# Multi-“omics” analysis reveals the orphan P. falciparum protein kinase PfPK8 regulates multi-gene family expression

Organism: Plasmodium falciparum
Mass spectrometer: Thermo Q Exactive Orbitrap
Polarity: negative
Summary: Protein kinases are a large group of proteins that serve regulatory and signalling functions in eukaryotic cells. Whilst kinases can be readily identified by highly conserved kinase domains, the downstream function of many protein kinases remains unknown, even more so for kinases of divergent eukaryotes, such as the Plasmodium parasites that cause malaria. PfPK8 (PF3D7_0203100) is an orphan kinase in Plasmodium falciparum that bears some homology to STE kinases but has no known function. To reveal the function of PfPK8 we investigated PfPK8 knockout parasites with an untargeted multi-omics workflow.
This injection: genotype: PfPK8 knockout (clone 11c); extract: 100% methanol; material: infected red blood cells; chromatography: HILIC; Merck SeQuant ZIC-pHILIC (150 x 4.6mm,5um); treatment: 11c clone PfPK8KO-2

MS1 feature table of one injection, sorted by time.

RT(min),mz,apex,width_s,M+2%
14.66,193.065,3.5e5,11,-
14.66,154.012,3.2e5,9,-
14.66,326.026,3.1e5,6,-
14.66,303.023,1.4e5,7,-
14.66,149.046,1.2e5,19,-
14.66,309.083,1.0e5,7,-
14.66,623.343,9.3e4,8,-
14.66,267.072,7.8e4,10,-
14.66,87.009,7.1e4,14,-
14.66,439.087,6.9e4,6,-
14.66,628.058,6.0e4,8,-
14.66,95.014,5.7e4,8,-
14.66,849.512,5.6e4,6,-
14.66,283.105,5.4e4,10,-
14.66,342.000,4.8e4,6,-
14.66,365.002,4.6e4,5,-
14.68,119.035,4.5e5,17,-
14.68,131.035,2.2e5,41,-
14.68,343.020,2.2e5,6,-
14.68,496.241,2.0e5,14,-
14.68,225.062,9.2e4,11,-
14.68,208.078,8.5e4,9,-
14.68,343.118,8.3e4,9,-
14.68,509.092,6.9e4,4,-
14.68,326.077,6.6e4,7,-
14.68,201.113,4.6e4,10,-
14.70,132.014,3.8e5,15,-
14.70,143.035,3.7e5,19,-
14.70,526.087,5.3e4,5,-
14.71,487.110,3.8e5,7,11
14.71,265.068,2.8e5,11,-
14.71,789.140,2.4e5,13,-
14.71,428.215,2.2e5,15,-
14.71,112.979,1.7e5,5,-
14.71,495.160,1.3e5,7,-
14.71,171.022,9.7e4,9,-
14.71,470.114,9.0e4,4,-
14.71,489.144,7.1e4,11,-
14.71,372.115,7.1e4,7,-
14.71,287.100,7.1e4,6,-
14.71,600.229,5.7e4,7,-
14.71,850.241,5.4e4,5,-
14.73,607.078,4.5e5,15,-
14.73,114.020,2.5e5,15,-
14.73,653.182,8.2e4,6,-
14.73,337.078,8.1e4,11,-
14.73,853.242,7.7e4,6,-
14.73,517.141,7.1e4,7,-
14.73,302.101,5.4e4,8,-
14.74,670.176,1.2e5,7,-
14.74,811.263,1.2e5,6,-
14.74,456.066,1.1e5,9,-
14.74,994.330,6.9e4,5,-
14.76,354.072,2.9e5,9,-
14.76,678.226,2.7e5,7,-
14.76,814.267,2.5e5,7,-
14.76,254.080,1.6e5,9,-
14.76,639.133,8.2e4,9,-
14.76,117.009,7.5e4,11,-
14.76,213.186,5.2e4,25,-
14.77,362.122,3.1e5,10,-
14.77,725.252,1.4e5,7,-
14.77,154.028,1.1e5,12,-
14.77,997.336,9.6e4,6,-
14.77,103.015,7.2e4,46,-
14.77,908.318,7.0e4,6,-
14.77,822.200,7.0e4,9,-
14.77,947.305,6.5e4,6,-
14.79,132.048,2.2e5,9,-
14.79,972.208,1.3e5,11,-
14.80,861.292,1.7e5,7,-
14.80,242.080,1.2e5,11,-
14.80,1044.360,8.3e4,5,-
14.80,303.036,7.1e4,17,-
14.80,127.897,6.1e4,7,-
14.80,157.087,4.8e4,31,-
14.82,681.228,3.3e5,9,-
14.82,728.255,2.8e5,7,-
14.82,545.188,2.6e5,8,-
14.82,337.128,2.5e5,18,-
14.82,229.012,1.9e5,15,-
14.82,481.136,1.4e5,13,-
14.82,346.056,1.2e5,10,-
14.82,219.175,1.1e5,109,-
14.82,218.035,9.7e4,13,-
14.82,498.162,9.6e4,6,-
14.82,199.109,7.5e4,9,-
14.83,123.993,2.3e5,11,-
14.83,280.022,1.8e5,12,-
14.83,864.295,1.6e5,7,-
14.83,609.088,1.4e5,12,-
14.83,98.974,1.0e5,12,-
14.83,296.052,9.6e4,9,-
14.83,1094.386,9.5e4,6,-
14.83,1047.362,9.5e4,5,-
14.83,99.009,6.7e4,10,-
14.83,445.091,6.7e4,6,-
14.83,300.086,6.7e4,6,-
14.85,167.035,4.4e5,10,-
14.85,731.257,2.9e5,7,-
